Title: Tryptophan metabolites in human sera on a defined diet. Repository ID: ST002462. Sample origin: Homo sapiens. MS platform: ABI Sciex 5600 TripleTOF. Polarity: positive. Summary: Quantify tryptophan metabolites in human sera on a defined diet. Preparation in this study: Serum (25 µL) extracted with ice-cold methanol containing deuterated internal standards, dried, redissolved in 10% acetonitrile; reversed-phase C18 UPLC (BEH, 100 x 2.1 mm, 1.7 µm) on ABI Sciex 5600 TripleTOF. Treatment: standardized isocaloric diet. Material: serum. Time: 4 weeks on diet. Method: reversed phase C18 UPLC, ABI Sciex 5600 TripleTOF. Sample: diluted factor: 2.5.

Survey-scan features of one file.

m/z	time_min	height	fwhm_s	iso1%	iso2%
157.100	6.98	1.5e2	28	-	-
223.931	6.98	8.9e1	16	-	-
185.003	6.98	5.7e1	16	-	-
303.918	6.98	5.6e1	23	-	-
149.058	7.05	1.4e2	9	-	-
56.053	7.05	1.2e2	62	-	-
75.950	7.05	6.9e1	25	-	-
82.020	7.05	6.8e1	53	-	-
229.166	7.09	3.5e2	21	-	-
153.142	7.09	3.2e2	9	-	-
135.129	7.09	2.2e2	11	-	-
341.135	7.09	2.2e2	14	-	-
313.180	7.09	2.1e2	32	-	-
221.175	7.09	1.7e2	18	-	-
97.962	7.09	1.6e2	18	-	-
135.092	7.09	1.4e2	25	-	-
154.101	7.09	1.1e2	32	-	-
178.140	7.09	9.8e1	25	-	-
179.124	7.09	9.4e1	30	-	-
171.098	7.09	8.3e1	30	-	-
191.955	7.09	7.5e1	18	-	-
138.067	7.09	6.7e1	18	-	-
133.041	7.09	4.8e1	16	-	-
391.277	7.13	4.1e2	14	-	-
235.018	7.13	2.6e2	14	-	-
199.115	7.13	2.3e2	23	-	-
68.998	7.13	9.8e1	32	-	-
125.976	7.13	7.8e1	23	-	-
85.001	7.13	7.2e1	39	-	-
234.115	7.13	7.2e1	14	-	-
130.098	7.13	6.7e1	23	-	-
96.052	7.13	5.3e1	46	-	-
83.945	7.13	5.2e1	41	-	-
72.086	7.13	4.5e1	44	-	-
148.949	7.13	4.3e1	32	-	-
186.975	7.17	4.2e2	69	-	-
230.163	7.17	3.3e2	7	-	-
130.061	7.17	2.4e2	46	-	-
226.169	7.17	1.7e2	11	-	-
191.125	7.17	1.4e2	28	-	-
166.102	7.17	1.1e2	16	-	-
99.957	7.17	1.1e2	32	-	-
143.950	7.17	8.6e1	23	-	-
79.060	7.17	6.6e1	21	-	-
271.229	7.17	5.5e1	14	-	-
171.082	7.17	2.9e1	16	-	-
238.169	7.21	1.1e2	23	-	-
175.130	7.21	5.9e1	18	-	-
269.167	7.25	3.1e2	18	-	-
185.133	7.28	8.5e2	16	-	-
317.230	7.36	4.4e2	18	-	-
353.359	7.36	2.0e2	41	-	-
181.140	7.36	1.2e2	30	-	-
219.161	7.36	1.0e2	16	-	-
130.098	7.40	1.1e2	28	-	-
135.057	7.40	9.7e1	14	-	-
144.078	7.40	8.9e1	12	-	-
56.015	7.40	5.7e1	53	-	-
111.090	7.44	8.5e2	9	-	-
109.110	7.44	6.7e2	9	-	-
155.121	7.44	5.6e2	9	-	-
81.076	7.44	4.3e2	12	-	-
55.057	7.44	4.1e2	11	-	-
91.061	7.44	3.6e2	9	-	-
93.077	7.44	3.5e2	9	-	-
139.088	7.44	3.4e2	14	-	-
95.092	7.44	3.4e2	9	-	-
53.016	7.44	3.3e2	28	-	-
301.180	7.44	2.7e2	14	-	-
351.196	7.44	1.9e2	21	-	-
86.103	7.44	6.6e1	57	-	-
132.114	7.44	6.4e1	18	-	-
373.142	7.44	5.8e1	18	-	-
435.309	7.48	6.3e2	14	-	-
108.090	7.48	4.2e2	14	-	-
236.964	7.48	3.8e2	34	-	-
262.886	7.48	3.2e2	18	-	-
137.108	7.48	3.1e2	12	-	-
167.086	7.48	3.1e2	16	-	-
279.152	7.48	2.8e2	18	-	-
239.156	7.48	2.0e2	12	-	-
270.309	7.48	1.8e2	28	-	-
126.066	7.48	1.7e2	30	-	-
145.063	7.48	1.5e2	69	-	-
221.140	7.48	1.5e2	37	-	-
101.948	7.48	1.4e2	12	-	-
163.126	7.48	1.3e2	34	-	-
136.124	7.48	1.3e2	23	-	-
182.980	7.48	1.2e2	34	-	-
213.171	7.48	1.2e2	23	-	-
97.072	7.48	7.4e1	28	-	-
179.125	7.51	4.5e2	7	-	-
237.136	7.51	4.2e2	18	-	-
268.182	7.51	1.1e2	28	-	-
59.052	7.51	8.2e1	67	-	-
99.052	7.51	7.9e1	71	-	-
181.106	7.55	1.9e2	18	-	-
242.165	7.55	1.8e2	9	-	-
153.071	7.55	8.6e1	48	-	-
285.171	7.55	6.7e1	14	-	-
226.166	7.59	5.7e2	9	-	-
111.090	7.59	3.8e2	11	-	-
413.317	7.59	2.6e2	23	-	-
187.079	7.59	1.5e2	90	-	-
155.097	7.59	8.7e1	67	-	-
305.191	7.59	8.0e1	41	-	-
280.128	7.59	5.7e1	25	-	-
139.125	7.63	7.2e2	9	-	-
229.169	7.63	6.0e2	11	-	-
151.126	7.63	5.2e2	16	-	-
496.875	7.63	5.0e2	14	-	-
133.113	7.63	4.7e2	11	-	-
123.128	7.63	4.2e2	9	-	-
265.134	7.63	3.5e2	9	-	-
236.193	7.63	3.2e2	41	-	-
319.165	7.63	3.0e2	11	-	-
98.992	7.63	2.8e2	14	-	-
85.071	7.63	2.7e2	9	-	-
362.265	7.63	2.2e2	18	-	-
383.339	7.63	1.9e2	23	-	-
279.191	7.63	1.6e2	44	-	-
221.175	7.63	1.5e2	9	-	-
183.122	7.63	1.2e2	21	-	-
171.162	7.63	9.2e1	16	-	-
95.093	7.67	8.1e2	9	-	-
269.167	7.67	5.7e2	9	-	-
361.261	7.67	4.9e2	21	-	-
81.076	7.67	4.7e2	11	-	-
105.079	7.67	4.7e2	9	-	-
257.165	7.67	2.4e2	32	-	-
193.141	7.67	2.4e2	11	-	-
147.130	7.67	2.0e2	16	-	-
111.126	7.67	1.8e2	9	-	-
163.092	7.67	1.7e2	21	-	-
160.114	7.67	1.1e2	11	-	-
132.016	7.67	9.8e1	48	-	-
113.069	7.67	7.3e1	16	-	-
68.998	7.67	6.2e1	48	-	-
275.918	7.67	5.5e1	30	-	-
109.110	7.71	7.4e2	14	-	-
155.121	7.71	5.5e2	7	-	-
272.066	7.71	5.2e2	16	-	-
339.277	7.71	2.5e2	16	-	-
281.170	7.71	2.1e2	14	-	-
123.066	7.71	2.0e2	64	-	-
155.018	7.71	1.8e2	21	-	-
177.071	7.71	1.6e2	14	-	-
196.126	7.71	1.3e2	14	-	-
70.996	7.71	1.1e2	64	-	-
205.080	7.74	2.0e2	7	-	-
207.122	7.82	1.1e2	62	-	-
311.183	7.86	5.3e2	12	-	-
224.150	7.86	4.4e2	9	-	-
253.171	7.86	3.0e2	16	-	-
170.134	7.86	2.4e2	16	-	-
239.152	7.86	2.3e2	21	-	-
329.196	7.86	6.2e1	16	-	-
239.264	7.86	5.9e1	21	-	-
218.954	7.86	5.3e1	21	-	-
391.330	7.90	5.7e2	9	-	-
327.179	7.90	4.3e2	18	-	-
197.137	7.90	4.1e2	9	-	-
172.150	7.90	3.6e2	11	-	-
371.358	7.90	2.3e2	53	-	-
121.112	7.90	2.1e2	16	-	-
355.150	7.90	1.5e2	48	-	-
325.200	7.90	1.3e2	25	-	-
384.345	7.90	1.2e2	21	-	-
225.136	7.90	1.1e2	34	-	-
120.091	7.90	1.1e2	14	-	-
351.346	7.90	9.1e1	18	-	-
310.147	7.90	6.6e1	18	-	-
312.252	7.94	7.0e2	7	-	-
370.399	7.94	6.5e1	34	-	-
258.915	7.97	1.5e2	23	-	-
250.206	7.97	1.3e2	11	-	-
263.154	7.97	1.3e2	21	-	-
154.102	7.97	1.0e2	14	-	-
135.958	7.97	9.7e1	51	-	-
200.094	7.97	8.6e1	28	-	-
156.121	7.97	8.3e1	39	-	-
134.083	7.97	6.4e1	21	-	-
269.166	8.01	2.7e2	12	-	-
137.108	8.01	2.6e2	14	-	-
82.019	8.01	5.8e1	37	-	-
108.971	8.01	5.2e1	30	-	-
405.293	8.05	6.8e2	14	31	-
233.104	8.05	6.0e2	7	-	-
155.121	8.05	5.4e2	14	-	-
241.167	8.05	5.1e2	11	-	-
115.974	8.05	4.9e2	46	-	-
195.932	8.05	4.5e2	28	-	-
109.110	8.05	4.4e2	9	-	-
383.311	8.05	4.1e2	14	-	-
208.966	8.05	3.4e2	48	-	-
157.982	8.05	3.0e2	18	-	-
161.113	8.05	2.8e2	18	-	-
117.969	8.05	2.6e2	16	-	-
211.155	8.05	2.4e2	18	-	-
181.102	8.05	2.3e2	14	-	-
234.008	8.05	2.0e2	21	-	-
191.954	8.05	2.0e2	11	-	-
234.115	8.05	2.0e2	30	-	-
341.196	8.05	1.8e2	16	-	-
165.107	8.05	1.7e2	28	-	-
116.985	8.05	1.6e2	12	-	-
223.117	8.05	1.5e2	21	-	-
116.080	8.05	1.5e2	16	-	-
113.117	8.05	1.5e2	18	-	-
171.166	8.05	1.5e2	25	-	-
375.247	8.05	1.4e2	12	-	-
223.090	8.05	1.2e2	18	-	-
221.178	8.05	1.2e2	12	-	-
161.028	8.05	1.1e2	23	-	-
186.004	8.05	1.1e2	44	-	-
149.074	8.05	1.1e2	21	-	-
202.130	8.05	1.1e2	21	-	-
135.056	8.05	1.1e2	37	-	-
107.959	8.05	1.1e2	7	-	-
187.117	8.05	1.1e2	14	-	-
143.048	8.05	8.2e1	28	-	-
123.110	8.05	8.1e1	67	-	-
83.945	8.05	7.9e1	39	-	-
215.996	8.05	7.6e1	18	-	-
132.974	8.05	7.4e1	14	-	-
101.068	8.05	7.3e1	28	-	-
139.051	8.05	5.6e1	28	-	-
162.014	8.05	5.5e1	28	-	-
146.946	8.05	5.2e1	32	-	-
206.107	8.05	4.9e1	14	-	-
138.993	8.09	9.1e1	37	-	-
104.079	8.09	6.4e1	14	-	-
235.158	8.09	5.2e1	23	-	-
121.075	8.13	4.4e1	14	-	-
153.142	8.17	6.8e2	14	-	-
135.129	8.17	5.9e2	7	-	-
245.165	8.17	3.2e2	14	-	-
139.088	8.17	3.0e2	18	-	-
163.128	8.17	2.5e2	14	-	-
311.183	8.17	2.1e2	16	-	-
285.202	8.17	1.7e2	14	-	-
145.115	8.17	7.5e1	11	-	-
181.141	8.20	3.6e2	14	-	-
151.090	8.20	1.8e2	16	-	-
137.075	8.20	1.0e2	48	-	-
221.142	8.20	9.7e1	16	-	-
90.953	8.20	6.7e1	28	-	-
151.936	8.20	6.1e1	30	-	-
96.052	8.20	6.0e1	34	-	-
227.152	8.24	8.2e2	25	18	-
151.126	8.24	4.1e2	9	-	-
133.113	8.24	3.7e2	9	-	-
179.124	8.24	2.5e2	9	-	-
107.094	8.24	2.4e2	11	-	-
200.185	8.24	1.9e2	21	-	-
74.065	8.24	7.4e1	78	-	-
327.216	8.28	6.2e2	14	-	-
281.168	8.28	4.6e2	7	-	-
186.975	8.28	3.3e2	25	-	-
109.110	8.28	3.3e2	11	-	-
328.219	8.28	2.6e2	9	-	-
137.108	8.28	2.2e2	11	-	-
127.051	8.28	2.2e2	11	-	-
209.961	8.28	1.7e2	25	-	-
125.977	8.28	1.6e2	30	-	-
167.934	8.28	1.2e2	67	-	-
179.089	8.28	9.0e1	34	-	-
86.066	8.28	7.3e1	23	-	-
138.000	8.28	5.3e1	32	-	-
449.326	8.32	3.3e2	16	-	-
53.017	8.32	2.9e2	30	-	-
313.180	8.32	2.4e2	30	-	-
158.018	8.32	1.3e2	32	-	-
244.067	8.32	1.2e2	14	-	-
301.178	8.32	9.1e1	23	-	-
113.069	8.32	6.7e1	25	-	-
185.135	8.36	5.4e2	14	-	-
145.967	8.36	4.2e2	14	-	-
61.044	8.36	4.0e2	28	-	-
121.112	8.36	4.0e2	14	-	-
157.137	8.36	3.8e2	9	-	-
207.160	8.36	2.9e2	11	-	-
109.073	8.36	1.7e2	14	-	-
61.011	8.36	1.6e2	41	-	-
86.103	8.36	1.5e2	9	-	-
100.940	8.36	1.3e2	14	-	-
99.956	8.36	1.3e2	67	-	-
91.513	8.36	1.3e2	18	-	-
85.001	8.36	9.2e1	34	-	-
97.973	8.40	3.3e2	44	-	-
238.206	8.40	2.0e2	11	-	-
221.178	8.40	1.9e2	12	-	-
266.202	8.40	1.5e2	18	-	-
199.153	8.40	1.5e2	16	-	-
184.902	8.40	6.6e1	14	-	-
249.136	8.43	7.3e2	14	-	-
191.125	8.43	3.6e2	11	-	-
255.148	8.43	3.5e2	14	-	-
256.218	8.43	2.8e2	16	-	-
309.261	8.43	2.2e2	16	-	-
296.218	8.43	1.5e2	16	-	-
223.156	8.43	1.4e2	37	-	-
243.912	8.43	9.6e1	25	-	-
158.169	8.43	8.8e1	21	-	-
444.367	8.43	7.9e1	14	-	-
302.177	8.43	7.3e1	18	-	-
145.062	8.43	7.3e1	21	-	-
193.105	8.43	7.3e1	23	-	-
141.105	8.43	7.2e1	41	-	-
303.917	8.43	7.1e1	21	-	-
352.284	8.43	6.9e1	18	-	-
115.950	8.43	5.4e1	28	-	-
98.068	8.43	4.9e1	28	-	-
131.963	8.43	4.4e1	21	-	-
139.052	8.47	1.5e2	12	-	-
182.103	8.47	1.0e2	14	-	-
101.949	8.47	9.7e1	25	-	-
313.252	8.51	6.2e2	7	-	-
211.117	8.51	5.4e2	14	-	-
111.090	8.51	2.1e2	9	-	-
56.968	8.51	1.6e2	87	-	-
244.181	8.51	1.3e2	14	-	-
141.001	8.51	1.2e2	28	-	-
172.994	8.51	1.1e2	28	-	-
73.950	8.51	1.0e2	80	-	-
136.125	8.51	8.4e1	39	-	-
133.942	8.51	7.0e1	23	-	-
86.067	8.51	6.7e1	34	-	-
79.005	8.51	5.3e1	39	-	-
299.171	8.55	7.1e2	11	-	-
346.110	8.55	5.3e2	9	-	-
97.071	8.55	3.3e2	7	-	-
167.124	8.55	2.0e2	9	-	-
493.357	8.55	1.9e2	14	-	-
393.343	8.55	1.8e2	37	-	-
103.965	8.55	1.6e2	9	-	-
371.357	8.55	1.5e2	23	-	-
175.129	8.55	9.5e1	28	-	-
67.032	8.59	9.7e1	44	-	-
173.096	8.63	5.3e2	9	-	-
108.090	8.63	4.3e2	16	-	-
180.005	8.63	2.3e2	9	-	-
268.024	8.63	2.0e2	11	-	-
112.085	8.63	1.9e2	16	-	-
155.097	8.63	1.8e2	14	-	-
265.134	8.63	1.4e2	30	-	-
226.991	8.63	1.1e2	16	-	-
305.104	8.66	7.3e2	9	-	-
189.131	8.66	6.1e2	21	-	-
135.093	8.66	5.3e2	14	-	-
193.142	8.66	5.3e2	21	-	-
259.971	8.70	1.4e2	16	-	-
127.122	8.74	5.4e2	9	-	-
210.171	8.74	3.7e2	14	-	-
195.119	8.74	2.7e2	30	-	-
375.279	8.74	1.9e2	21	-	-
353.293	8.74	9.6e1	18	-	-
139.124	8.78	8.1e2	7	19	-
121.112	8.78	3.2e2	9	-	-
167.122	8.78	2.2e2	7	-	-
221.104	8.78	1.4e2	21	-	-
279.152	8.78	1.3e2	7	-	-
153.105	8.82	7.9e2	9	-	-
376.162	8.82	6.6e2	18	-	-
295.183	8.82	5.7e2	16	-	-
107.094	8.82	5.7e2	9	-	-
143.119	8.82	5.2e2	25	-	-
135.093	8.82	5.0e2	7	-	-
143.068	8.82	3.7e2	14	-	-
331.247	8.82	1.2e2	18	-	-
59.053	8.82	8.3e1	16	-	-
83.055	8.82	7.3e1	34	-	-
181.104	8.86	1.1e2	53	-	-
177.110	8.86	7.6e1	32	-	-
237.135	8.89	3.7e2	14	-	-
197.137	8.89	3.4e2	16	-	-
255.186	8.89	3.1e2	14	-	-
133.113	8.89	2.1e2	16	-	-
399.208	8.89	1.9e2	18	-	-
310.151	8.89	1.1e2	16	-	-
144.011	8.89	5.1e1	16	-	-
74.943	8.89	4.0e1	14	-	-
124.976	8.93	8.5e2	16	-	-
419.312	8.93	7.1e2	9	-	-
115.973	8.93	7.0e2	16	-	-
145.943	8.93	6.5e2	18	-	-
352.353	8.93	6.3e2	14	-	-
113.973	8.93	6.1e2	16	-	-
149.037	8.93	6.0e2	16	-	-
335.166	8.93	5.9e2	11	-	-
186.975	8.93	5.1e2	34	-	-
169.138	8.93	5.0e2	9	-	-
136.074	8.93	4.5e2	16	-	-
293.170	8.93	3.9e2	11	-	-
369.394	8.93	3.5e2	16	-	-
241.279	8.93	3.5e2	11	-	-
128.963	8.93	3.4e2	60	-	-
205.107	8.93	3.3e2	57	-	-
277.172	8.93	3.2e2	11	-	-
350.272	8.93	3.2e2	18	-	-
